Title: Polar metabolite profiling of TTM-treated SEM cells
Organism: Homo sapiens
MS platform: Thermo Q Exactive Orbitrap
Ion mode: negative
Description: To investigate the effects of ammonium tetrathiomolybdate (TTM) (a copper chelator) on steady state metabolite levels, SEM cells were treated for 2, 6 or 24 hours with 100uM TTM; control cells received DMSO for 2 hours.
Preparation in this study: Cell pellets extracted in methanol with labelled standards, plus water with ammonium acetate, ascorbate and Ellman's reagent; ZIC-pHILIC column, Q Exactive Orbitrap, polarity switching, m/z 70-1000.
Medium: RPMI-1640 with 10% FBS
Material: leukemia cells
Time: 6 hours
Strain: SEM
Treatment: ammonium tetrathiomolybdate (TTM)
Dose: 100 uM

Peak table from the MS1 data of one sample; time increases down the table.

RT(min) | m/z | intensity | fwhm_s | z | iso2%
0.27 | 135.945 | 1.4e6 | 16 | - | -
0.31 | 192.911 | 3.0e5 | 78 | - | -
0.33 | 166.054 | 2.4e6 | 11 | - | -
0.39 | 116.928 | 2.7e6 | 82 | - | -
0.45 | 106.041 | 7.9e5 | 16 | 1 | -
0.45 | 107.036 | 2.3e5 | 25 | - | -
0.49 | 195.905 | 1.1e6 | 78 | - | -
0.49 | 273.882 | 5.5e5 | 78 | - | -
0.49 | 117.928 | 3.1e5 | 83 | - | -
0.49 | 350.860 | 2.7e5 | 77 | - | -
0.69 | 135.945 | 1.8e6 | 29 | - | -
0.69 | 137.940 | 7.2e5 | 165 | - | -
0.85 | 166.054 | 2.5e6 | 28 | - | -
1.09 | 106.041 | 8.4e5 | 8 | - | -
1.09 | 83.025 | 3.4e5 | 10 | - | -
1.37 | 788.548 | 3.3e6 | 17 | 1 | -
1.37 | 887.567 | 2.6e6 | 12 | 1 | 20
1.37 | 865.506 | 1.2e6 | 9 | 1 | -
1.37 | 834.530 | 1.2e6 | 12 | 1 | -
1.37 | 861.553 | 1.2e6 | 15 | 1 | -
1.37 | 747.519 | 1.1e6 | 9 | - | -
1.37 | 863.568 | 1.1e6 | 13 | 1 | 12
1.37 | 836.547 | 9.0e5 | 12 | 1 | 24
1.37 | 760.517 | 9.0e5 | 13 | 1 | -
1.37 | 534.300 | 7.9e5 | 13 | 1 | -
1.37 | 819.520 | 7.8e5 | 8 | 1 | -
1.37 | 911.567 | 5.2e5 | 13 | 1 | -
1.37 | 812.547 | 5.0e5 | 15 | 1 | -
1.37 | 810.532 | 4.8e5 | 12 | 1 | -
1.37 | 773.536 | 4.6e5 | 8 | - | -
1.37 | 909.552 | 4.1e5 | 9 | 1 | -
1.37 | 456.273 | 4.1e5 | 10 | 1 | -
1.37 | 717.300 | 3.2e5 | 9 | - | -
1.37 | 814.561 | 2.9e5 | 20 | 1 | -
1.37 | 791.543 | 2.8e5 | 16 | - | -
1.39 | 484.305 | 2.9e6 | 12 | 1 | -
1.39 | 748.531 | 1.3e6 | 21 | 1 | -
1.39 | 626.272 | 1.3e6 | 10 | 1 | -
1.39 | 883.537 | 1.2e6 | 12 | 1 | -
1.39 | 434.308 | 1.1e6 | 10 | 1 | -
1.39 | 764.525 | 1.0e6 | 31 | - | -
1.39 | 786.532 | 8.8e5 | 12 | 1 | -
1.39 | 473.282 | 8.1e5 | 12 | - | -
1.39 | 775.551 | 7.1e5 | 17 | 1 | -
1.39 | 599.500 | 4.7e5 | 8 | 1 | -
1.39 | 720.498 | 3.2e5 | 33 | 1 | -
1.39 | 895.591 | 3.0e5 | 21 | - | -
1.39 | 859.537 | 2.8e5 | 14 | 1 | -
1.39 | 668.282 | 2.8e5 | 6 | - | -
1.39 | 72.703 | 2.7e5 | 12 | - | -
1.41 | 312.290 | 2.2e6 | 10 | 1 | -
1.41 | 106.041 | 1.9e6 | 5 | - | -
1.41 | 284.259 | 1.9e6 | 12 | 1 | -
1.41 | 328.285 | 1.1e6 | 9 | 1 | -
1.41 | 282.280 | 7.0e5 | 8 | - | -
1.41 | 536.503 | 6.2e5 | 9 | 1 | -
1.41 | 143.915 | 5.8e5 | 10 | - | -
1.41 | 109.040 | 4.8e5 | 5 | - | -
1.41 | 802.563 | 3.9e5 | 26 | 1 | -
1.41 | 107.036 | 3.8e5 | 5 | - | -
1.41 | 697.293 | 3.6e5 | 8 | 1 | -
1.41 | 132.056 | 3.2e5 | 7 | - | -
1.41 | 123.056 | 2.5e5 | 6 | - | -
1.43 | 868.574 | 1.1e6 | 25 | - | -
1.43 | 842.558 | 7.5e5 | 20 | 1 | -
1.43 | 698.560 | 6.5e5 | 22 | 1 | -
1.43 | 723.518 | 4.8e5 | 33 | - | -
1.43 | 761.552 | 3.1e5 | 10 | - | -
1.45 | 750.548 | 1.5e6 | 46 | - | -
1.45 | 774.546 | 7.0e5 | 21 | - | -
1.45 | 746.514 | 5.0e5 | 22 | - | -
1.45 | 463.264 | 2.7e5 | 13 | - | -
1.47 | 766.543 | 1.5e6 | 35 | 1 | -
1.47 | 870.589 | 1.2e6 | 36 | 1 | -
1.47 | 822.580 | 7.4e5 | 46 | - | -
1.47 | 892.573 | 7.1e5 | 22 | 1 | -
1.47 | 743.543 | 6.8e5 | 37 | - | -
1.47 | 313.238 | 3.6e5 | 30 | - | -
1.47 | 134.894 | 2.8e5 | 20 | - | -
1.47 | 826.561 | 2.6e5 | 13 | - | -
1.49 | 311.168 | 2.6e6 | 25 | 1 | 7
1.49 | 325.184 | 2.5e6 | 24 | 1 | -
1.49 | 251.165 | 1.6e6 | 25 | 1 | -
1.49 | 844.574 | 1.1e6 | 29 | 1 | -
1.49 | 722.514 | 1.0e6 | 26 | - | -
1.49 | 339.199 | 8.0e5 | 24 | - | -
1.49 | 866.557 | 6.2e5 | 14 | 1 | -
1.49 | 265.147 | 6.2e5 | 6 | - | -
1.49 | 765.529 | 5.6e5 | 15 | - | -
1.49 | 869.577 | 5.4e5 | 30 | - | -
1.49 | 894.587 | 5.2e5 | 20 | - | -
1.49 | 738.508 | 2.5e5 | 25 | - | -
1.51 | 818.557 | 2.3e6 | 30 | 1 | -
1.51 | 751.551 | 7.6e5 | 54 | - | -
1.51 | 872.603 | 6.5e5 | 37 | - | -
1.51 | 790.525 | 5.4e5 | 11 | - | -
1.51 | 298.942 | 3.9e5 | 17 | - | -
1.51 | 487.986 | 3.8e5 | 28 | - | -
1.51 | 832.572 | 3.7e5 | 31 | 1 | -
1.51 | 448.137 | 2.9e5 | 6 | - | -
1.51 | 337.946 | 2.7e5 | 15 | - | -
1.53 | 792.542 | 2.8e6 | 35 | 1 | 22
1.53 | 226.005 | 6.3e5 | 7 | - | -
1.53 | 290.990 | 4.3e5 | 13 | - | -
1.53 | 804.577 | 3.7e5 | 35 | - | -
1.53 | 153.989 | 3.3e5 | 10 | - | -
1.53 | 840.541 | 3.2e5 | 20 | - | -
1.53 | 94.224 | 2.6e5 | 23 | - | -
1.53 | 225.010 | 2.5e5 | 6 | - | -
1.55 | 423.019 | 1.7e6 | 24 | - | -
1.55 | 379.026 | 1.3e6 | 23 | - | -
1.55 | 388.060 | 4.5e5 | 26 | - | -
1.55 | 874.619 | 4.5e5 | 37 | - | -
1.55 | 227.016 | 4.4e5 | 8 | - | -
1.55 | 724.528 | 4.0e5 | 30 | - | -
1.55 | 421.036 | 3.7e5 | 15 | - | -
1.55 | 230.994 | 2.6e5 | 6 | - | -
1.57 | 281.248 | 1.1e6 | 33 | - | -
1.57 | 447.133 | 8.3e5 | 24 | - | -
1.57 | 382.997 | 5.4e5 | 25 | - | -
1.57 | 168.966 | 5.2e5 | 30 | - | -
1.57 | 135.986 | 4.6e5 | 10 | - | -
1.57 | 151.981 | 4.5e5 | 23 | - | -
1.57 | 369.980 | 4.4e5 | 11 | - | -
1.57 | 765.573 | 3.8e5 | 26 | - | -
1.57 | 305.974 | 3.8e5 | 10 | - | -
1.57 | 486.939 | 3.4e5 | 25 | - | -
1.57 | 816.541 | 3.4e5 | 18 | - | -
1.57 | 223.028 | 3.3e5 | 36 | - | -
1.57 | 108.003 | 3.0e5 | 6 | - | -
1.57 | 316.010 | 2.9e5 | 23 | - | -
1.57 | 336.011 | 2.9e5 | 28 | - | -
1.57 | 740.524 | 2.7e5 | 38 | - | -
1.57 | 327.163 | 2.7e5 | 20 | - | -
1.57 | 94.225 | 2.6e5 | 22 | - | -
1.57 | 182.028 | 2.3e5 | 20 | - | -
1.57 | 313.078 | 2.3e5 | 23 | - | -
1.58 | 265.028 | 3.3e6 | 25 | 1 | -
1.58 | 152.988 | 2.9e6 | 28 | - | -
1.58 | 276.987 | 2.0e6 | 25 | 1 | -
1.58 | 391.023 | 1.4e6 | 24 | 1 | -
1.58 | 224.002 | 9.2e5 | 26 | - | -
1.58 | 185.968 | 8.0e5 | 22 | - | -
1.58 | 878.974 | 7.2e5 | 13 | 1 | -
1.58 | 815.029 | 7.1e5 | 15 | 1 | -
1.58 | 105.751 | 6.1e5 | 24 | - | -
1.58 | 94.112 | 5.9e5 | 24 | - | -
1.58 | 506.977 | 5.8e5 | 30 | - | -
1.58 | 366.981 | 5.8e5 | 28 | - | -
1.58 | 223.170 | 5.3e5 | 30 | - | -
1.58 | 337.012 | 5.3e5 | 15 | - | -
1.58 | 94.753 | 5.1e5 | 25 | - | -
1.58 | 409.984 | 4.9e5 | 25 | - | -
1.58 | 363.977 | 4.9e5 | 25 | - | -
1.58 | 528.271 | 4.4e5 | 14 | - | -
1.58 | 850.611 | 3.4e5 | 55 | - | -
1.58 | 239.165 | 3.4e5 | 28 | - | -
1.58 | 268.982 | 3.0e5 | 15 | - | -
1.58 | 106.996 | 2.8e5 | 59 | - | -
1.58 | 214.000 | 2.5e5 | 17 | - | -
1.58 | 181.015 | 2.4e5 | 11 | - | -
1.60 | 763.564 | 2.2e6 | 52 | - | -
1.60 | 297.152 | 1.2e6 | 26 | 1 | -
1.60 | 798.250 | 1.1e6 | 24 | 1 | -
1.60 | 260.992 | 1.0e6 | 26 | - | -
1.60 | 309.170 | 9.9e5 | 25 | 1 | -
1.60 | 212.002 | 8.4e5 | 28 | - | -
1.60 | 94.114 | 8.3e5 | 23 | - | -
1.60 | 259.984 | 7.8e5 | 24 | - | -
1.60 | 101.061 | 7.3e5 | 55 | - | -
1.60 | 410.977 | 6.5e5 | 24 | - | -
1.60 | 154.996 | 5.3e5 | 20 | - | -
1.60 | 287.149 | 5.3e5 | 24 | - | -
1.60 | 832.984 | 5.1e5 | 9 | - | -
1.60 | 334.000 | 4.8e5 | 21 | - | -
1.60 | 225.149 | 4.8e5 | 24 | - | -
1.60 | 341.060 | 4.2e5 | 14 | - | -
1.60 | 762.512 | 4.1e5 | 28 | - | -
1.60 | 616.472 | 3.7e5 | 33 | 1 | -
1.60 | 135.029 | 3.7e5 | 10 | - | -
1.60 | 241.144 | 3.5e5 | 29 | - | -
1.60 | 141.092 | 3.1e5 | 60 | - | -
1.60 | 309.984 | 2.9e5 | 13 | - | -
1.60 | 289.023 | 2.8e5 | 23 | - | -
1.60 | 273.134 | 2.7e5 | 35 | - | -
1.62 | 283.154 | 2.2e6 | 26 | - | -
1.62 | 275.979 | 1.8e6 | 24 | - | -
1.62 | 267.159 | 1.7e6 | 24 | 1 | -
1.62 | 265.143 | 1.6e6 | 24 | - | -
1.62 | 420.032 | 1.4e6 | 24 | - | -
1.62 | 123.998 | 7.7e5 | 32 | - | -
1.62 | 317.160 | 7.0e5 | 28 | - | -
1.62 | 239.128 | 7.0e5 | 26 | - | -
1.62 | 426.986 | 4.5e5 | 25 | - | -
1.62 | 305.018 | 4.5e5 | 23 | - | -
1.62 | 778.563 | 4.2e5 | 29 | 1 | -
1.62 | 221.154 | 4.2e5 | 39 | - | -
1.62 | 269.248 | 3.7e5 | 29 | - | -
1.62 | 378.966 | 3.0e5 | 28 | - | -
1.62 | 795.558 | 3.0e5 | 7 | - | -
1.62 | 482.252 | 2.5e5 | 17 | - | -
1.64 | 299.149 | 1.4e6 | 29 | - | -
1.64 | 522.920 | 1.2e6 | 29 | 1 | -
1.64 | 269.139 | 1.2e6 | 29 | - | -
1.64 | 259.118 | 9.7e5 | 22 | - | -
1.64 | 274.002 | 7.9e5 | 23 | - | -
1.64 | 239.059 | 6.1e5 | 25 | - | -
1.64 | 179.017 | 5.4e5 | 23 | - | -
1.64 | 351.004 | 5.0e5 | 24 | - | -
1.64 | 331.139 | 4.8e5 | 26 | - | -
1.64 | 716.524 | 4.7e5 | 39 | 1 | -
1.64 | 205.159 | 4.3e5 | 30 | - | -
1.64 | 714.509 | 4.3e5 | 21 | - | -
1.64 | 271.227 | 3.3e5 | 23 | - | -
1.64 | 288.015 | 2.5e5 | 23 | - | -
1.66 | 742.540 | 1.7e6 | 46 | - | -
1.66 | 209.154 | 4.6e5 | 24 | - | -
1.66 | 860.611 | 4.3e5 | 36 | 1 | -
1.66 | 285.170 | 3.8e5 | 21 | - | -
1.66 | 257.989 | 3.6e5 | 16 | - | -
1.66 | 584.356 | 3.5e5 | 33 | - | -
1.66 | 582.341 | 3.3e5 | 26 | - | -
1.66 | 673.482 | 3.1e5 | 21 | - | -
1.66 | 325.165 | 2.8e5 | 14 | - | -
1.66 | 253.217 | 2.6e5 | 36 | - | -
1.66 | 363.181 | 2.4e5 | 6 | - | -
1.68 | 258.007 | 6.7e5 | 28 | - | -
1.68 | 87.009 | 4.1e5 | 31 | - | -
1.68 | 284.158 | 4.0e5 | 26 | - | -
1.68 | 181.087 | 3.1e5 | 32 | - | -
1.68 | 200.997 | 2.8e5 | 72 | - | -
1.68 | 271.154 | 2.5e5 | 15 | - | -
1.68 | 735.529 | 2.5e5 | 16 | - | -
1.68 | 313.129 | 2.2e5 | 27 | - | -
1.70 | 848.605 | 1.8e6 | 67 | 1 | -
1.70 | 255.159 | 8.1e5 | 25 | - | -
1.70 | 301.165 | 7.9e5 | 28 | - | -
1.70 | 122.991 | 4.9e5 | 26 | - | -
1.70 | 351.217 | 3.6e5 | 24 | - | -
1.70 | 183.139 | 3.3e5 | 25 | - | -
1.70 | 806.557 | 3.0e5 | 38 | - | -
1.70 | 394.024 | 2.8e5 | 31 | - | -
1.70 | 267.123 | 2.6e5 | 8 | - | -
1.70 | 281.150 | 2.4e5 | 52 | - | -
1.72 | 768.557 | 5.8e5 | 63 | 1 | -
1.72 | 223.133 | 4.7e5 | 29 | - | -
1.72 | 873.607 | 2.9e5 | 31 | - | -
1.74 | 744.556 | 9.6e5 | 63 | - | -
1.74 | 752.562 | 6.2e5 | 58 | 1 | -
1.74 | 195.139 | 5.4e5 | 28 | - | -
1.74 | 806.593 | 4.2e5 | 55 | 1 | -
1.74 | 233.154 | 3.1e5 | 36 | - | -
1.74 | 896.602 | 2.9e5 | 16 | - | -
1.74 | 282.251 | 2.5e5 | 20 | - | -
1.76 | 408.980 | 2.5e6 | 29 | - | -
1.76 | 211.133 | 6.0e5 | 37 | - | -
1.76 | 790.544 | 4.7e5 | 21 | - | -
1.76 | 500.277 | 3.4e5 | 17 | - | -
1.76 | 556.325 | 3.3e5 | 33 | - | -
1.76 | 237.149 | 3.1e5 | 26 | - | -
1.76 | 207.139 | 3.1e5 | 22 | - | -
1.76 | 761.549 | 3.0e5 | 16 | - | -
1.76 | 422.763 | 2.4e5 | 13 | - | -
1.78 | 365.988 | 7.8e5 | 28 | - | -
1.78 | 315.144 | 5.6e5 | 36 | - | -
1.78 | 700.530 | 5.0e5 | 58 | - | -
1.78 | 199.133 | 4.7e5 | 33 | - | -
1.78 | 257.981 | 3.7e5 | 10 | - | -
1.78 | 416.946 | 3.6e5 | 28 | - | -
1.78 | 198.954 | 2.8e5 | 14 | - | -
1.78 | 393.769 | 2.8e5 | 9 | - | -
1.78 | 156.001 | 2.5e5 | 29 | - | -
1.78 | 182.988 | 2.4e5 | 81 | - | -
1.78 | 244.017 | 2.3e5 | 11 | - | -
1.78 | 832.608 | 2.3e5 | 29 | - | -
1.78 | 895.591 | 2.2e5 | 12 | - | -
1.80 | 106.041 | 1.7e6 | 13 | - | -
1.80 | 180.012 | 1.4e6 | 25 | - | -
1.80 | 764.566 | 9.8e5 | 44 | - | -
1.80 | 109.040 | 5.8e5 | 13 | - | -
1.80 | 350.015 | 5.2e5 | 12 | - | -
1.80 | 728.561 | 4.2e5 | 47 | - | -
1.80 | 255.123 | 3.3e5 | 22 | - | -
1.80 | 153.990 | 3.0e5 | 6 | - | -
1.80 | 318.997 | 2.9e5 | 24 | - | -
1.80 | 354.101 | 2.4e5 | 14 | - | -
1.81 | 393.021 | 1.3e6 | 25 | - | -
1.81 | 281.139 | 4.3e5 | 32 | - | -
1.81 | 458.968 | 4.0e5 | 14 | - | -
1.81 | 699.497 | 3.4e5 | 41 | - | -
1.81 | 295.154 | 3.4e5 | 11 | - | -
1.81 | 266.147 | 3.1e5 | 21 | - | -
1.81 | 185.154 | 2.9e5 | 50 | - | -
1.81 | 480.308 | 2.4e5 | 16 | - | -
1.81 | 363.181 | 2.3e5 | 18 | - | -
1.83 | 297.134 | 7.0e5 | 32 | - | -
1.83 | 639.899 | 5.4e5 | 20 | - | -
1.83 | 551.954 | 4.1e5 | 17 | - | -
1.83 | 277.144 | 3.0e5 | 47 | - | -
1.83 | 267.123 | 2.5e5 | 25 | - | -
1.83 | 873.672 | 2.3e5 | 36 | - | -
1.83 | 682.013 | 2.3e5 | 9 | - | -
1.87 | 503.971 | 4.2e5 | 15 | - | -
1.87 | 726.545 | 3.1e5 | 21 | - | -
1.89 | 157.123 | 2.9e6 | 29 | 1 | -
1.89 | 171.139 | 1.2e6 | 50 | 1 | -
1.89 | 349.977 | 4.2e5 | 20 | - | -
1.91 | 745.559 | 4.5e5 | 72 | - | -
1.93 | 253.144 | 6.6e5 | 31 | 1 | -
1.93 | 456.973 | 6.1e5 | 14 | - | -
1.93 | 350.983 | 4.9e5 | 13 | - | -
1.95 | 333.091 | 2.8e6 | 23 | 1 | 5
1.95 | 165.040 | 1.4e6 | 28 | - | -
1.95 | 269.102 | 3.6e5 | 27 | - | -
1.95 | 227.128 | 3.0e5 | 35 | - | -
1.95 | 591.942 | 2.5e5 | 23 | - | -
1.95 | 515.990 | 2.5e5 | 13 | - | -
1.95 | 238.108 | 2.5e5 | 27 | - | -
1.95 | 221.081 | 2.2e5 | 64 | - | -
1.97 | 212.011 | 5.9e5 | 20 | - | -
1.97 | 226.013 | 2.7e5 | 12 | - | -
1.97 | 597.963 | 2.4e5 | 25 | - | -
1.99 | 106.041 | 1.4e6 | 7 | - | -
1.99 | 165.092 | 6.1e5 | 25 | - | -
1.99 | 167.107 | 5.2e5 | 24 | - | -
1.99 | 155.107 | 2.9e5 | 27 | - | -
1.99 | 226.181 | 2.2e5 | 25 | - | -
2.01 | 192.048 | 3.1e6 | 24 | 1 | -
2.01 | 227.092 | 1.7e6 | 21 | 1 | -
2.01 | 153.092 | 7.1e5 | 35 | - | -
2.01 | 354.961 | 3.2e5 | 21 | - | -
2.01 | 214.009 | 2.3e5 | 16 | - | -
2.03 | 143.107 | 1.7e6 | 57 | - | -
2.03 | 279.044 | 1.4e6 | 13 | 1 | -
2.03 | 221.045 | 1.0e6 | 13 | - | -
2.03 | 194.905 | 8.7e5 | 17 | - | -
2.03 | 289.101 | 7.4e5 | 20 | - | -
2.03 | 211.097 | 6.0e5 | 27 | - | -
2.05 | 242.176 | 1.5e6 | 16 | 1 | -
2.05 | 457.052 | 1.3e6 | 15 | 1 | -
2.05 | 393.980 | 4.6e5 | 15 | - | -
2.05 | 241.108 | 4.1e5 | 23 | - | -
2.05 | 257.102 | 2.5e5 | 23 | - | -
2.05 | 271.118 | 2.5e5 | 25 | - | -
2.05 | 154.947 | 2.2e5 | 37 | - | -
2.06 | 596.961 | 8.1e5 | 21 | - | -
2.06 | 323.034 | 5.7e5 | 16 | - | -
2.06 | 236.105 | 3.2e5 | 40 | - | -
2.06 | 747.038 | 3.0e5 | 20 | - | -
2.06 | 413.063 | 3.0e5 | 8 | - | -
2.06 | 344.026 | 2.5e5 | 17 | - | -
2.08 | 178.992 | 3.1e6 | 3 | - | -
2.08 | 197.996 | 6.4e5 | 14 | - | -
2.08 | 203.092 | 5.4e5 | 53 | - | -
2.08 | 209.045 | 4.9e5 | 20 | - | -
2.08 | 199.993 | 2.4e5 | 14 | - | -
2.08 | 182.037 | 2.4e5 | 13 | - | -
2.10 | 245.102 | 3.1e5 | 20 | - | -
2.12 | 120.999 | 1.8e6 | 3 | - | -
2.12 | 129.092 | 1.5e6 | 16 | 1 | -
2.12 | 456.963 | 2.3e5 | 18 | - | -
2.14 | 195.029 | 3.3e6 | 15 | 1 | -
2.14 | 312.054 | 5.6e5 | 14 | - | -
2.14 | 201.113 | 4.7e5 | 25 | - | -
2.14 | 199.097 | 3.3e5 | 39 | - | -
2.14 | 561.969 | 2.9e5 | 13 | - | -
2.14 | 295.898 | 2.5e5 | 12 | - | -
2.18 | 299.040 | 1.1e6 | 13 | - | -
2.18 | 261.097 | 2.5e5 | 44 | - | -
2.18 | 231.087 | 2.5e5 | 37 | - | -
2.20 | 647.989 | 2.9e6 | 23 | - | -
2.20 | 297.025 | 4.8e5 | 14 | - | -
2.20 | 175.097 | 3.3e5 | 12 | - | -
2.20 | 443.037 | 2.5e5 | 8 | - | -
2.20 | 232.924 | 2.5e5 | 9 | - | -
2.20 | 228.160 | 2.3e5 | 12 | - | -
2.22 | 171.102 | 1.4e6 | 47 | - | -
2.22 | 213.113 | 3.7e5 | 21 | - | -
2.22 | 197.081 | 2.2e5 | 76 | - | -
2.24 | 187.097 | 6.8e5 | 45 | - | -
2.24 | 379.026 | 2.7e5 | 13 | - | -
2.26 | 648.982 | 1.4e6 | 23 | 1 | -
2.26 | 178.983 | 4.7e5 | 12 | - | -
2.26 | 71.890 | 3.3e5 | 21 | - | -
2.26 | 529.996 | 2.8e5 | 25 | - | -
2.26 | 149.993 | 2.6e5 | 8 | - | -
2.26 | 127.076 | 2.4e5 | 53 | - | -
2.28 | 115.076 | 2.6e6 | 8 | 1 | -
2.28 | 141.982 | 1.5e6 | 12 | - | -
2.28 | 136.994 | 1.4e6 | 14 | - | -
2.28 | 128.992 | 5.4e5 | 14 | - | -
2.28 | 183.102 | 5.0e5 | 42 | - | -
2.28 | 143.979 | 4.8e5 | 12 | - | -
2.28 | 127.984 | 4.5e5 | 13 | - | -
2.28 | 212.020 | 3.4e5 | 15 | - | -
2.28 | 350.984 | 2.5e5 | 22 | - | -
2.28 | 226.035 | 2.2e5 | 7 | - | -
2.30 | 199.975 | 3.6e6 | 10 | 1 | 43
2.30 | 147.020 | 2.6e6 | 16 | - | -
2.30 | 126.995 | 1.7e6 | 13 | - | -
